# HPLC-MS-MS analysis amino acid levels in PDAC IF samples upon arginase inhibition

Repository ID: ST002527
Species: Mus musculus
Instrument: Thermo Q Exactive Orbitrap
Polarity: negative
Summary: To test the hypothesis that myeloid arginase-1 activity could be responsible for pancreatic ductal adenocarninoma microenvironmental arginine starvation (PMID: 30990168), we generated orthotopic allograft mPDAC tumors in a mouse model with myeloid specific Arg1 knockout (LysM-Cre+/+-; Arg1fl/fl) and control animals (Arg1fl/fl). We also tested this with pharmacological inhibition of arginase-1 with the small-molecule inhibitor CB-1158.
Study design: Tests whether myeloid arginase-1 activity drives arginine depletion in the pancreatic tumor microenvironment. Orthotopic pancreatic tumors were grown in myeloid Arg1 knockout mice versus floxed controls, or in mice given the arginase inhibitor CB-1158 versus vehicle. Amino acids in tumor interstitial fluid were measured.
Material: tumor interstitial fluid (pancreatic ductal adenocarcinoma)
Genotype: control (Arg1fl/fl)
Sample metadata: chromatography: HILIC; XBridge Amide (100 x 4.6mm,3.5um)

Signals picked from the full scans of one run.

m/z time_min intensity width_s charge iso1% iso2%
209.0855 3.63 1.3e5 11 - - -
212.9794 3.63 1.3e5 14 - - -
398.2918 3.63 1.1e5 13 - - -
333.1267 3.63 1.1e5 8 - - -
420.2497 3.63 1.1e5 11 - - -
234.9754 3.63 1.0e5 29 - - -
309.1531 3.63 1.0e5 14 - - -
435.2884 3.63 8.1e4 13 - - -
465.3215 3.63 7.7e4 8 - - -
377.1973 3.63 6.2e4 11 - - -
187.0977 3.63 4.3e4 19 - - -
97.3246 3.66 4.0e5 11 - - -
369.0508 3.66 1.6e5 11 - - -
365.2707 3.66 1.3e5 10 - - -
439.3030 3.66 1.2e5 14 - - -
353.0351 3.66 7.0e4 7 - - -
97.5755 3.66 6.8e4 8 - - -
437.3044 3.68 3.6e5 12 - - -
337.3118 3.68 2.9e5 11 1 34 -
461.3484 3.68 2.7e5 13 - - -
168.9895 3.68 2.1e5 13 - - -
252.0733 3.68 1.7e5 10 - - -
459.2031 3.68 1.3e5 10 - - -
117.9287 3.68 1.3e5 17 - - -
339.3269 3.68 8.9e4 13 - - -
387.2748 3.68 7.7e4 7 - - -
307.1583 3.68 7.5e4 10 - - -
187.0071 3.70 6.6e5 14 - - -
359.2962 3.70 4.9e5 11 - - -
335.2960 3.70 4.2e5 11 - - -
363.3276 3.70 3.9e5 13 1 24 -
109.0294 3.70 3.7e5 15 - - -
413.1977 3.70 3.6e5 14 1 28 -
456.2034 3.70 3.0e5 14 1 38 -
333.2800 3.70 2.5e5 12 - - -
311.2959 3.70 2.5e5 11 - - -
251.1293 3.70 2.4e5 14 - - -
297.0476 3.70 2.1e5 30 - - -
79.9568 3.70 2.1e5 17 - - -
429.1954 3.70 2.0e5 18 - - -
414.2860 3.70 1.8e5 8 - - -
60.0155 3.70 1.7e5 14 - - -
357.2803 3.70 1.5e5 12 - - -
371.2799 3.70 1.3e5 6 - - -
297.2806 3.70 1.1e5 12 - - -
79.9554 3.70 9.0e4 10 - - -
275.1684 3.70 8.0e4 11 - - -
179.0562 3.70 5.5e4 27 - - -
403.2712 3.72 4.3e5 11 1 29 -
343.2856 3.72 3.8e5 10 - - -
220.0836 3.72 2.4e5 12 - - -
110.8990 3.72 2.4e5 15 - - -
355.2645 3.72 1.8e5 11 - - -
189.9858 3.72 1.6e5 12 - - -
245.0127 3.72 1.3e5 15 - - -
437.2685 3.72 1.3e5 15 - - -
425.2103 3.72 1.2e5 11 - - -
337.2149 3.72 1.1e5 4 - - -
351.2315 3.72 9.4e4 7 - - -
173.0527 3.72 7.9e4 11 - - -
419.3032 3.72 7.5e4 8 - - -
385.2364 3.75 6.5e5 12 1 33 -
363.2518 3.75 4.0e5 14 1 27 -
295.2648 3.75 3.9e5 11 1 21 -
377.2372 3.75 3.8e5 10 1 24 -
108.9019 3.75 2.6e5 21 - - -
75.8101 3.75 2.3e5 11 - - -
475.3637 3.75 1.5e5 10 - - -
477.3799 3.75 1.5e5 8 - - -
324.2545 3.75 1.4e5 8 - - -
389.0780 3.75 1.3e5 15 - - -
223.1340 3.75 1.1e5 11 - - -
209.0816 3.75 8.4e4 6 - - -
70.8178 3.75 7.4e4 11 - - -
267.0903 3.75 6.0e4 18 - - -
363.2100 3.77 6.2e5 11 1 21 43
341.2695 3.77 4.2e5 10 1 23 -
381.2418 3.77 3.5e5 12 - - -
279.2459 3.77 2.8e5 11 - - -
173.9909 3.77 2.7e5 10 - - -
93.0342 3.77 2.6e5 10 - - -
463.3277 3.77 2.6e5 11 - - -
217.0525 3.77 2.2e5 11 - - -
279.3582 3.77 2.1e5 13 - - -
70.3138 3.77 1.7e5 12 - - -
291.2324 3.77 1.4e5 10 - - -
447.1355 3.77 1.1e5 7 - - -
336.2995 3.77 8.2e4 12 - - -
322.2395 3.77 7.5e4 10 - - -
69.0095 3.79 4.9e5 178 - - -
399.2215 3.79 4.0e5 14 1 32 -
317.2252 3.79 3.0e5 11 1 25 -
439.2837 3.79 2.5e5 8 - - -
79.9575 3.79 1.8e5 11 - - -
303.2925 3.79 1.4e5 13 - - -
176.8435 3.79 1.4e5 14 - - -
405.2861 3.79 1.4e5 7 - - -
230.9970 3.79 1.2e5 17 - - -
293.2493 3.79 1.1e5 11 - - -
441.2676 3.79 1.0e5 8 - - -
